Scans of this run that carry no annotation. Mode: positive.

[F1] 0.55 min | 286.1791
86.092 (25) | 116.066 (999) | 117.069 (69) |
143.115 (652) | 144.118 (31) | 171.111 (204) |
185.164 (31) | 286.178 (22)

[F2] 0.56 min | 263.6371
84.038 (904) | 86.090 (289) | 102.050 (137) |
110.067 (999) | 141.063 (97) | 143.116 (79) |
199.113 (109) | 210.106 (71) | 227.115 (568) |
244.167 (74)

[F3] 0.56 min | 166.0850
103.050 (73) | 120.077 (999) | 121.080 (102) |
131.045 (34) | 149.058 (31) | 166.084 (167)

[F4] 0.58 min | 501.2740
86.090 (239) | 157.132 (320) | 185.128 (247) |
203.103 (999) | 241.083 (112) | 283.096 (169) |
299.175 (414) | 300.123 (107) | 317.149 (559) |
501.274 (115)

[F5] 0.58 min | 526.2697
86.090 (113) | 110.067 (504) | 209.104 (43) |
227.115 (403) | 228.117 (48) | 341.222 (42) |
437.220 (129) | 508.260 (236) | 509.258 (45) |
526.269 (999)

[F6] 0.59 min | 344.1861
84.037 (55) | 118.081 (56) | 183.111 (110) |
199.108 (712) | 227.104 (871) | 228.106 (117) |
229.119 (404) | 247.131 (244) | 326.174 (58) |
344.186 (999)

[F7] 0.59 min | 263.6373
84.038 (879) | 86.090 (393) | 102.049 (110) |
110.067 (999) | 141.063 (94) | 157.131 (91) |
199.114 (125) | 227.115 (563) | 228.118 (82) |
244.167 (105)

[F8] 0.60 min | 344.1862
118.083 (77) | 183.113 (146) | 199.108 (696) |
200.112 (66) | 227.104 (987) | 228.107 (103) |
229.120 (411) | 247.131 (239) | 326.174 (69) |
344.186 (999)

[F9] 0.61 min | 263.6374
84.038 (999) | 86.090 (753) | 102.049 (133) |
110.067 (902) | 147.110 (105) | 157.131 (462) |
199.113 (158) | 227.113 (553) | 228.120 (109) |
244.167 (323)

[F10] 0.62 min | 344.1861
183.112 (82) | 199.108 (598) | 200.111 (62) |
227.104 (999) | 228.107 (100) | 229.120 (402) |
245.115 (41) | 247.131 (220) | 326.175 (62) |
344.186 (977)

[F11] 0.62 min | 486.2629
84.037 (26) | 86.090 (235) | 131.115 (106) |
208.098 (29) | 214.155 (31) | 225.124 (40) |
242.152 (191) | 243.154 (20) | 245.115 (999) |
246.118 (128)

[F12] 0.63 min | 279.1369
86.090 (33) | 91.048 (143) | 116.067 (861) |
119.045 (151) | 129.101 (24) | 136.072 (999) |
137.077 (126) | 147.040 (28) | 262.108 (56) |
279.136 (258)

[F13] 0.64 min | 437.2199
83.054 (20) | 86.090 (103) | 110.067 (245) |
156.075 (374) | 157.076 (28) | 203.104 (54) |
269.164 (30) | 391.215 (31) | 419.210 (27) |
437.220 (999)

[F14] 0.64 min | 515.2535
84.038 (66) | 86.090 (66) | 102.050 (80) |
127.083 (64) | 186.124 (129) | 215.139 (79) |
259.095 (161) | 277.105 (102) | 302.138 (999) |
303.141 (118)

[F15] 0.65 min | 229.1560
86.090 (145) | 116.066 (219) | 117.070 (12) |
132.098 (8) | 183.150 (26) | 229.156 (999)

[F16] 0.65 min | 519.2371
84.038 (346) | 86.090 (322) | 102.050 (397) |
148.058 (234) | 215.139 (533) | 243.136 (420) |
259.095 (999) | 277.105 (609) | 372.182 (231) |
519.237 (244)

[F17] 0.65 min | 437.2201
86.090 (157) | 110.067 (294) | 111.070 (28) |
120.077 (26) | 136.072 (28) | 156.076 (425) |
203.103 (92) | 391.212 (32) | 419.212 (34) |
437.221 (999)

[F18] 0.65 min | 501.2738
143.079 (107) | 147.074 (86) | 153.064 (94) |
187.107 (999) | 188.106 (188) | 198.087 (366) |
216.098 (322) | 244.130 (482) | 297.160 (334) |
315.170 (239)

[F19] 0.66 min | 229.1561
86.090 (155) | 87.093 (7) | 116.066 (226) |
117.070 (9) | 129.099 (5) | 132.101 (6) |
183.149 (22) | 211.107 (20) | 229.156 (999)

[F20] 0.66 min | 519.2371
84.038 (300) | 86.090 (259) | 102.050 (388) |
148.058 (278) | 215.140 (557) | 243.136 (394) |
259.095 (999) | 277.106 (691) | 372.181 (262) |
519.237 (257)

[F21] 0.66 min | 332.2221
86.090 (858) | 87.093 (36) | 120.061 (52) |
185.165 (999) | 186.167 (91) | 201.124 (40) |
213.160 (577) | 214.162 (53) | 219.135 (207) |
314.211 (39)

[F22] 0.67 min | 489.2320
84.038 (416) | 84.074 (180) | 86.091 (339) |
102.049 (306) | 203.103 (999) | 217.081 (196) |
231.099 (500) | 245.079 (189) | 262.142 (228) |
489.234 (180)

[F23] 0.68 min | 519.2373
84.038 (302) | 86.090 (296) | 102.050 (455) |
148.059 (327) | 215.140 (632) | 243.136 (375) |
259.094 (999) | 277.106 (694) | 372.180 (286) |
519.236 (289)

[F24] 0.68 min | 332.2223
86.090 (999) | 110.067 (55) | 185.165 (915) |
186.122 (75) | 186.168 (75) | 199.181 (151) |
201.123 (72) | 213.161 (427) | 214.161 (67) |
219.135 (188)

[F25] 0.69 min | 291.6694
84.038 (999) | 84.074 (397) | 118.082 (232) |
120.077 (121) | 129.060 (110) | 129.098 (969) |
215.140 (452) | 240.136 (313) | 260.151 (523) |
283.154 (156)

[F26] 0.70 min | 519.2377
86.090 (307) | 102.049 (332) | 148.058 (266) |
197.129 (286) | 215.140 (585) | 243.135 (397) |
259.094 (999) | 277.107 (641) | 372.182 (256) |
519.240 (222)

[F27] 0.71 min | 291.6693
84.038 (652) | 84.074 (372) | 118.082 (170) |
120.075 (112) | 129.062 (148) | 129.099 (999) |
215.141 (223) | 240.136 (261) | 260.152 (414) |
283.157 (123)

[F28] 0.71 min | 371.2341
84.038 (98) | 84.075 (133) | 86.090 (154) |
110.067 (26) | 129.098 (76) | 130.083 (110) |
147.111 (128) | 187.109 (27) | 197.128 (59) |
371.234 (999)

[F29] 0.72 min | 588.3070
157.059 (207) | 187.107 (999) | 198.087 (177) |
202.082 (658) | 268.096 (182) | 285.122 (599) |
303.133 (673) | 384.193 (864) | 385.194 (176) |
402.203 (734)

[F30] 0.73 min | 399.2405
84.038 (24) | 86.090 (73) | 112.082 (19) |
116.067 (54) | 129.062 (33) | 158.090 (85) |
175.119 (51) | 197.129 (106) | 382.215 (22) |
399.240 (999)

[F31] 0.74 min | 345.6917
84.074 (147) | 86.090 (999) | 118.082 (126) |
129.099 (129) | 147.110 (145) | 173.128 (175) |
183.113 (135) | 187.144 (141) | 201.124 (301) |
262.142 (285)

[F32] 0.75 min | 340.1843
86.090 (232) | 110.067 (999) | 147.075 (385) |
155.091 (369) | 227.104 (368) | 244.131 (758) |
249.100 (155) | 266.127 (404) | 288.113 (172) |
323.150 (470)

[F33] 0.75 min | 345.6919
84.075 (134) | 86.090 (999) | 116.067 (160) |
118.082 (197) | 173.128 (158) | 183.112 (166) |
187.144 (129) | 201.124 (275) | 217.084 (127) |
262.143 (230)

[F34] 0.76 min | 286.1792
86.091 (59) | 116.066 (170) | 127.083 (999) |
128.086 (108) | 143.115 (117) | 155.080 (862) |
156.082 (65) | 171.111 (56) | 229.156 (456) |
286.179 (299)

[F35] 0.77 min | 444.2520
86.090 (52) | 130.047 (59) | 147.074 (124) |
173.128 (86) | 201.124 (25) | 227.104 (28) |
230.115 (238) | 231.117 (25) | 244.131 (999) |
245.134 (103)

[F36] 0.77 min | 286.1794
116.066 (106) | 127.083 (957) | 128.087 (79) |
143.116 (70) | 155.080 (999) | 156.082 (75) |
229.157 (512) | 230.159 (62) | 269.153 (76) |
286.179 (258)

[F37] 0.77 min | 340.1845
86.090 (262) | 110.067 (999) | 155.090 (290) |
227.104 (410) | 229.157 (302) | 244.131 (708) |
266.127 (330) | 288.113 (307) | 309.149 (364) |
323.151 (442)

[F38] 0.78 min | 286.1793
116.066 (92) | 127.083 (915) | 128.086 (84) |
155.080 (999) | 156.083 (83) | 229.156 (607) |
230.158 (75) | 240.173 (62) | 269.153 (68) |
286.179 (284)

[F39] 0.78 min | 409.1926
118.061 (113) | 132.078 (53) | 144.078 (84) |
146.057 (257) | 159.089 (53) | 170.058 (43) |
188.070 (999) | 189.073 (100) | 205.098 (609) |
206.101 (59)

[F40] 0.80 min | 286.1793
116.067 (115) | 127.083 (999) | 128.084 (52) |
143.116 (68) | 155.080 (999) | 156.083 (80) |
229.155 (485) | 230.157 (85) | 269.153 (62) |
286.179 (302)

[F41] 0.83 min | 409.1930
118.061 (113) | 132.077 (43) | 144.078 (67) |
146.058 (279) | 159.090 (49) | 170.061 (39) |
188.070 (999) | 189.074 (93) | 205.098 (548) |
206.098 (40)

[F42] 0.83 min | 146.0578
84.037 (21) | 84.078 (17) | 91.049 (98) |
114.076 (15) | 117.052 (74) | 118.061 (700) |
119.063 (37) | 130.046 (19) | 130.083 (31) |
146.058 (999)

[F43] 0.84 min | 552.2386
119.043 (37) | 136.073 (645) | 137.076 (56) |
159.075 (62) | 187.071 (29) | 203.103 (999) |
204.105 (95) | 244.131 (107) | 350.139 (67) |
366.170 (71)

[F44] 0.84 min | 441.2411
130.046 (90) | 147.074 (154) | 169.132 (92) |
173.128 (118) | 227.104 (121) | 230.115 (79) |
244.131 (999) | 245.133 (75) | 326.175 (128) |
441.240 (83)

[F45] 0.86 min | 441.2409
86.090 (79) | 147.074 (166) | 169.132 (147) |
173.128 (114) | 197.129 (85) | 227.104 (176) |
244.131 (999) | 245.133 (91) | 326.175 (170) |
441.241 (128)

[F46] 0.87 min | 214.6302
84.037 (623) | 86.091 (196) | 115.082 (184) |
116.065 (54) | 130.046 (999) | 131.048 (156) |
157.132 (383) | 158.133 (56) | 173.135 (53) |
185.129 (279)

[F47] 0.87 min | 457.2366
86.091 (113) | 116.067 (148) | 118.082 (186) |
147.074 (109) | 183.113 (337) | 229.120 (999) |
229.156 (271) | 230.122 (124) | 244.131 (833) |
245.133 (100)

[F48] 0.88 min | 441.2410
116.067 (63) | 147.074 (109) | 169.133 (167) |
173.128 (78) | 197.128 (166) | 227.104 (287) |
244.131 (999) | 245.118 (115) | 326.175 (395) |
441.240 (269)

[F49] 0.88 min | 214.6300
84.038 (695) | 86.091 (369) | 102.051 (44) |
115.082 (312) | 130.046 (999) | 147.075 (99) |
148.108 (77) | 157.132 (392) | 166.122 (84) |
185.128 (232)

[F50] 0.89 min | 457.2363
84.038 (143) | 86.091 (141) | 116.066 (156) |
118.082 (164) | 183.113 (365) | 229.120 (999) |
229.156 (246) | 230.123 (96) | 244.131 (671) |
245.133 (93)

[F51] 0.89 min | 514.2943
116.067 (60) | 127.084 (315) | 155.080 (331) |
229.156 (189) | 268.166 (38) | 286.180 (999) |
287.184 (120) | 302.139 (107) | 331.164 (52) |
413.210 (43)

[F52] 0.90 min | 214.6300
84.038 (870) | 86.091 (280) | 115.081 (382) |
128.095 (105) | 130.047 (999) | 131.050 (110) |
147.074 (101) | 157.132 (342) | 185.129 (168) |
199.108 (77)

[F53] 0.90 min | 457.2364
86.090 (130) | 116.066 (186) | 118.082 (155) |
147.075 (103) | 183.112 (367) | 211.108 (166) |
229.120 (999) | 229.156 (328) | 230.122 (101) |
244.132 (694)

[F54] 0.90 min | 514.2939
86.090 (59) | 116.067 (90) | 127.083 (311) |
155.079 (330) | 229.156 (154) | 286.179 (999) |
287.181 (151) | 302.140 (120) | 331.167 (84) |
413.209 (55)

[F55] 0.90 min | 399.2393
84.039 (69) | 86.090 (253) | 116.067 (98) |
133.057 (72) | 158.089 (124) | 175.119 (64) |
183.113 (165) | 197.131 (67) | 229.119 (283) |
399.241 (999)

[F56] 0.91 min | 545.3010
119.078 (160) | 215.140 (999) | 216.144 (108) |
230.115 (515) | 298.179 (85) | 316.191 (456) |
331.165 (584) | 332.167 (98) | 527.290 (235) |
545.300 (122)

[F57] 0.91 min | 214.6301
84.038 (793) | 86.091 (387) | 102.050 (66) |
115.082 (244) | 130.047 (999) | 131.050 (67) |
147.080 (62) | 157.130 (260) | 183.148 (76) |
185.128 (296)

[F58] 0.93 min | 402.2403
86.090 (564) | 129.098 (347) | 133.058 (999) |
171.112 (506) | 225.162 (109) | 232.130 (483) |
270.184 (519) | 289.154 (343) | 385.213 (120) |
402.239 (456)

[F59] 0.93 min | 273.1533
84.075 (181) | 116.064 (201) | 118.079 (196) |
119.077 (744) | 127.078 (203) | 140.066 (258) |
195.079 (216) | 202.117 (263) | 225.085 (226) |
230.116 (999)

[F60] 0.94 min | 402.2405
86.091 (572) | 129.099 (293) | 133.058 (999) |
171.112 (515) | 225.161 (134) | 232.131 (547) |
270.185 (543) | 289.155 (360) | 385.214 (146) |
402.241 (460)

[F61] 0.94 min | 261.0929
84.038 (647) | 86.090 (481) | 104.047 (309) |
132.100 (344) | 133.028 (162) | 150.056 (999) |
157.133 (318) | 167.080 (939) | 213.088 (699) |
261.094 (254)

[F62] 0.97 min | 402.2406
86.090 (392) | 129.099 (179) | 133.058 (999) |
171.112 (628) | 225.160 (175) | 232.131 (719) |
270.184 (643) | 289.154 (456) | 385.213 (142) |
402.241 (560)

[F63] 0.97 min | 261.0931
84.038 (918) | 86.090 (768) | 104.047 (370) |
132.099 (597) | 133.029 (226) | 150.057 (999) |
157.133 (332) | 167.080 (931) | 213.087 (640) |
244.169 (273)

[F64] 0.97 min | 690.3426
86.090 (306) | 187.106 (201) | 197.127 (162) |
227.069 (135) | 262.108 (163) | 330.169 (226) |
401.248 (168) | 429.240 (308) | 558.285 (298) |
690.343 (999)

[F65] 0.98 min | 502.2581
86.090 (114) | 129.100 (115) | 187.108 (999) |
226.120 (98) | 244.134 (93) | 298.144 (133) |
301.154 (154) | 331.166 (223) | 344.185 (353) |
500.279 (377)

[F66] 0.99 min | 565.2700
136.073 (157) | 217.082 (131) | 245.079 (150) |
331.165 (999) | 332.168 (159) | 344.149 (178) |
358.166 (127) | 457.235 (134) | 562.279 (465) |
563.285 (217)

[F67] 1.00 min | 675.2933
157.095 (85) | 185.092 (76) | 199.072 (68) |
217.083 (89) | 235.094 (96) | 244.130 (69) |
245.078 (124) | 332.149 (999) | 333.153 (153) |
675.295 (144)

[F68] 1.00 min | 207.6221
84.037 (936) | 86.090 (498) | 115.082 (148) |
116.055 (78) | 119.065 (83) | 130.047 (999) |
143.117 (514) | 147.073 (102) | 171.110 (64) |
189.073 (97)

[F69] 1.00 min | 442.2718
86.090 (161) | 169.133 (345) | 197.129 (164) |
211.145 (232) | 230.116 (321) | 244.131 (165) |
310.214 (132) | 326.177 (125) | 329.186 (680) |
442.273 (999)

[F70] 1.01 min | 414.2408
86.090 (34) | 130.047 (46) | 143.116 (54) |
147.074 (104) | 227.104 (25) | 244.131 (999) |
245.134 (114)

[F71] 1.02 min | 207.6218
84.038 (999) | 85.041 (75) | 86.090 (308) |
115.082 (215) | 130.047 (917) | 131.050 (51) |
143.115 (398) | 147.073 (82) | 171.112 (103) |
189.074 (47)

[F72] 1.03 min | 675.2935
157.095 (81) | 181.060 (60) | 185.092 (83) |
199.072 (74) | 217.083 (104) | 235.094 (118) |
245.078 (111) | 332.150 (999) | 333.153 (153) |
675.292 (135)

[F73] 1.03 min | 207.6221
84.038 (848) | 86.090 (528) | 115.082 (179) |
121.087 (82) | 130.047 (999) | 131.050 (76) |
143.115 (481) | 166.119 (74) | 171.112 (129) |
189.073 (140)

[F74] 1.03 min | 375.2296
86.090 (765) | 116.067 (448) | 129.099 (462) |
136.072 (375) | 171.113 (403) | 205.119 (397) |
233.130 (999) | 261.126 (572) | 262.140 (263) |
270.184 (337)

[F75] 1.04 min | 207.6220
84.039 (999) | 86.090 (381) | 102.053 (78) |
115.083 (211) | 121.087 (90) | 130.047 (970) |
131.048 (100) | 143.115 (474) | 147.077 (75) |
171.110 (119)

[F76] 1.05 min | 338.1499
84.038 (999) | 102.050 (798) | 130.046 (544) |
148.059 (667) | 157.094 (301) | 181.060 (269) |
199.071 (294) | 217.083 (261) | 227.070 (323) |
245.079 (536)

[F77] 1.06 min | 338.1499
84.038 (776) | 102.050 (729) | 130.047 (879) |
148.059 (999) | 167.080 (319) | 181.060 (270) |
199.074 (254) | 217.084 (323) | 245.078 (879) |
298.142 (230)

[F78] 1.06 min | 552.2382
119.045 (42) | 136.073 (407) | 137.078 (46) |
159.076 (49) | 187.072 (51) | 203.103 (999) |
204.107 (84) | 350.138 (107) | 366.174 (168) |
552.236 (42)

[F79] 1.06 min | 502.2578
86.092 (89) | 199.108 (200) | 203.104 (112) |
227.105 (191) | 244.132 (123) | 300.158 (131) |
301.161 (212) | 331.165 (113) | 344.187 (999) |
345.188 (152)

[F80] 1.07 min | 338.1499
84.038 (873) | 102.050 (999) | 130.047 (917) |
148.059 (939) | 157.097 (306) | 199.071 (451) |
217.083 (470) | 227.067 (294) | 235.094 (339) |
245.079 (792)

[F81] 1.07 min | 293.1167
84.038 (593) | 84.076 (231) | 86.089 (240) |
119.046 (294) | 136.072 (938) | 165.053 (337) |
182.081 (999) | 247.109 (522) | 248.112 (327) |
293.115 (406)

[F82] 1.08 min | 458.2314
86.091 (263) | 144.078 (86) | 187.108 (93) |
201.122 (184) | 213.086 (89) | 229.121 (82) |
230.115 (999) | 231.117 (89) | 244.135 (99) |
456.264 (131)

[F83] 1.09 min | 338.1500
84.038 (792) | 102.049 (819) | 130.046 (597) |
148.058 (999) | 157.095 (212) | 185.093 (236) |
199.071 (273) | 217.084 (374) | 227.066 (200) |
245.079 (895)

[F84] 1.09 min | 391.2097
86.090 (405) | 120.075 (398) | 147.073 (563) |
230.142 (689) | 234.126 (335) | 244.130 (999) |
309.182 (433) | 355.190 (810) | 373.202 (337) |
391.207 (977)

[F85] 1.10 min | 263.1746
86.090 (551) | 91.049 (200) | 98.053 (192) |
147.110 (185) | 157.132 (647) | 175.086 (247) |
185.123 (131) | 203.081 (279) | 244.164 (563) |
245.093 (999)

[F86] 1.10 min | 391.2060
120.077 (231) | 230.138 (546) | 234.123 (323) |
244.129 (999) | 245.129 (264) | 307.169 (338) |
309.185 (244) | 355.189 (684) | 373.198 (355) |
391.207 (826)

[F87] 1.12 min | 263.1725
84.072 (126) | 86.089 (918) | 91.047 (144) |
130.078 (141) | 147.110 (133) | 157.128 (850) |
175.082 (141) | 203.074 (196) | 244.162 (391) |
245.091 (999)

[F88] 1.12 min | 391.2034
120.076 (343) | 130.045 (249) | 147.072 (262) |
217.132 (338) | 230.136 (681) | 244.128 (999) |
245.127 (320) | 355.184 (936) | 373.199 (426) |
391.202 (889)

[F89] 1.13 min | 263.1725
84.074 (91) | 86.089 (999) | 120.073 (110) |
130.081 (113) | 147.108 (239) | 157.129 (782) |
171.111 (151) | 195.113 (80) | 244.165 (445) |
245.090 (427)

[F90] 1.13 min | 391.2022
217.137 (553) | 230.136 (752) | 244.128 (770) |
245.127 (415) | 249.167 (325) | 307.168 (339) |
343.121 (354) | 355.186 (999) | 373.194 (524) |
391.201 (575)

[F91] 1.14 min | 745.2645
171.073 (576) | 199.070 (829) | 328.114 (999) |
397.133 (889) | 415.149 (613) | 426.087 (538) |
513.121 (522) | 608.194 (702) | 626.204 (650) |
647.286 (613)

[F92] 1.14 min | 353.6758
84.072 (186) | 86.090 (169) | 104.046 (249) |
127.081 (999) | 129.098 (184) | 147.109 (371) |
175.087 (861) | 203.082 (220) | 245.074 (185) |
260.194 (510)

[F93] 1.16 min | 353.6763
84.074 (190) | 86.089 (502) | 104.047 (237) |
127.082 (999) | 129.098 (260) | 130.082 (194) |
147.110 (379) | 175.087 (964) | 245.078 (194) |
260.195 (530)

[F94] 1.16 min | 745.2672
120.076 (999) | 171.073 (404) | 199.070 (419) |
328.115 (523) | 397.138 (292) | 426.091 (338) |
608.198 (512) | 647.290 (312) | 743.342 (318) |
745.260 (295)

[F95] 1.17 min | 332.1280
84.036 (261) | 86.089 (492) | 104.047 (408) |
129.096 (293) | 133.028 (603) | 150.054 (999) |
155.077 (631) | 183.073 (231) | 183.148 (500) |
197.128 (381)

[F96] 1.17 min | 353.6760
84.073 (210) | 86.089 (313) | 104.046 (237) |
127.081 (827) | 130.081 (189) | 133.056 (215) |
147.109 (386) | 166.083 (197) | 175.087 (999) |
260.198 (466)

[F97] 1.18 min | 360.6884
84.074 (269) | 86.090 (999) | 110.065 (544) |
116.064 (702) | 129.096 (328) | 199.178 (863) |
227.173 (343) | 247.128 (197) | 289.156 (315) |
360.689 (658)

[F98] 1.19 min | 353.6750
84.073 (999) | 110.065 (623) | 120.075 (666) |
127.081 (979) | 133.056 (854) | 147.108 (676) |
175.086 (587) | 187.105 (495) | 260.196 (979) |
281.108 (478)

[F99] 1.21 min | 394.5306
84.036 (665) | 102.047 (560) | 110.065 (999) |
129.097 (330) | 130.044 (430) | 148.055 (533) |
178.130 (366) | 223.153 (581) | 251.148 (317) |
376.189 (512)

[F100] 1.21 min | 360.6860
84.036 (289) | 84.072 (375) | 86.089 (521) |
110.065 (496) | 116.065 (899) | 129.096 (692) |
156.072 (201) | 289.156 (357) | 303.157 (211) |
360.686 (999)

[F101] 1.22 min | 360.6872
84.036 (112) | 84.073 (211) | 86.088 (157) |
110.065 (608) | 116.065 (999) | 129.097 (372) |
176.115 (168) | 289.155 (321) | 303.155 (131) |
360.687 (620)

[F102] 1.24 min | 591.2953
110.066 (327) | 129.098 (95) | 178.131 (220) |
223.154 (331) | 251.150 (123) | 332.145 (388) |
361.199 (78) | 474.251 (74) | 517.765 (73) |
591.294 (999)

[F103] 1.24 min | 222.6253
84.038 (668) | 85.041 (77) | 86.089 (88) |
102.050 (88) | 115.081 (135) | 130.045 (999) |
166.120 (81) | 173.126 (455) | 174.070 (122) |
201.122 (161)

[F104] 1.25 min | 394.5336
84.038 (567) | 84.073 (233) | 102.049 (480) |
110.065 (999) | 130.046 (537) | 148.057 (671) |
178.132 (315) | 223.154 (604) | 251.150 (319) |
376.193 (404)

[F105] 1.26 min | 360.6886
84.036 (140) | 84.074 (225) | 86.090 (87) |
110.066 (710) | 116.066 (999) | 129.098 (467) |
176.117 (97) | 226.115 (87) | 289.159 (357) |
360.689 (781)

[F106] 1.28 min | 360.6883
84.037 (131) | 84.074 (254) | 86.090 (122) |
110.065 (647) | 116.065 (999) | 129.097 (378) |
176.115 (100) | 289.160 (324) | 303.157 (107) |
360.689 (876)

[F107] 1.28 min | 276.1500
83.053 (106) | 84.036 (104) | 86.090 (367) |
110.065 (999) | 116.066 (878) | 117.067 (123) |
129.100 (128) | 155.089 (322) | 266.123 (329) |
266.152 (102)

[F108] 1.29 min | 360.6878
84.037 (176) | 84.073 (303) | 86.089 (92) |
110.066 (651) | 116.065 (999) | 129.098 (449) |
176.115 (150) | 289.157 (365) | 303.156 (129) |
360.688 (727)

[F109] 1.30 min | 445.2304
86.089 (117) | 147.072 (50) | 173.126 (164) |
201.123 (74) | 229.153 (68) | 244.129 (131) |
245.111 (999) | 246.116 (105) | 263.105 (155) |
445.228 (44)

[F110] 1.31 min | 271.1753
84.073 (77) | 86.089 (999) | 87.094 (68) |
107.044 (72) | 127.081 (234) | 143.114 (74) |
155.078 (179) | 171.110 (121) | 175.116 (257) |
186.121 (510)

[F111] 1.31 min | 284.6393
84.037 (288) | 84.073 (274) | 86.089 (458) |
98.054 (277) | 110.065 (999) | 116.066 (274) |
126.050 (455) | 143.112 (195) | 165.062 (190) |
227.110 (235)

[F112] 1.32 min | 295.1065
84.031 (222) | 120.066 (916) | 121.069 (81) |
130.035 (74) | 166.070 (999) | 167.075 (103) |
186.075 (68) | 232.078 (116) | 278.080 (144) |
295.107 (219)

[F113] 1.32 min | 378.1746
86.083 (39) | 116.056 (686) | 119.035 (49) |
136.061 (999) | 137.064 (85) | 235.125 (806) |
236.128 (94) | 263.118 (313) | 264.121 (46) |
279.112 (156)

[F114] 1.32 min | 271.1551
86.083 (999) | 87.087 (105) | 112.064 (143) |
116.055 (88) | 127.072 (222) | 143.101 (96) |
155.066 (143) | 171.099 (137) | 175.103 (260) |
186.107 (386)

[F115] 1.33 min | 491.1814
171.060 (85) | 182.028 (304) | 183.132 (52) |
229.136 (999) | 230.141 (128) | 244.108 (55) |
245.111 (62) | 246.025 (86) | 263.049 (181) |
427.182 (51)

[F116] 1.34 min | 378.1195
84.018 (48) | 91.027 (55) | 116.039 (875) |
119.017 (69) | 136.041 (999) | 137.044 (129) |
235.091 (752) | 236.094 (88) | 263.080 (290) |
279.071 (85)

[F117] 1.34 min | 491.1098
100.995 (52) | 171.033 (78) | 182.002 (297) |
229.103 (999) | 230.105 (140) | 244.073 (57) |
245.075 (63) | 245.989 (85) | 263.011 (262) |
427.122 (50)

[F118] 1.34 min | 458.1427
84.055 (218) | 86.070 (545) | 129.069 (254) |
199.135 (97) | 203.056 (999) | 204.059 (82) |
229.101 (90) | 245.059 (203) | 341.179 (144) |
456.218 (174)

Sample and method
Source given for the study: Homo sapiens
Mass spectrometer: maXis
Sample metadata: extract: SPE, 100% methanol elution; setting: aerobic; strain: Staphylococcus epidermidis E13A; material: culture supernatant; medium: tryptic soy broth; method: C18 reverse phase, positive ESI, maXis Impact HD
Dataset: HMP cultures full set
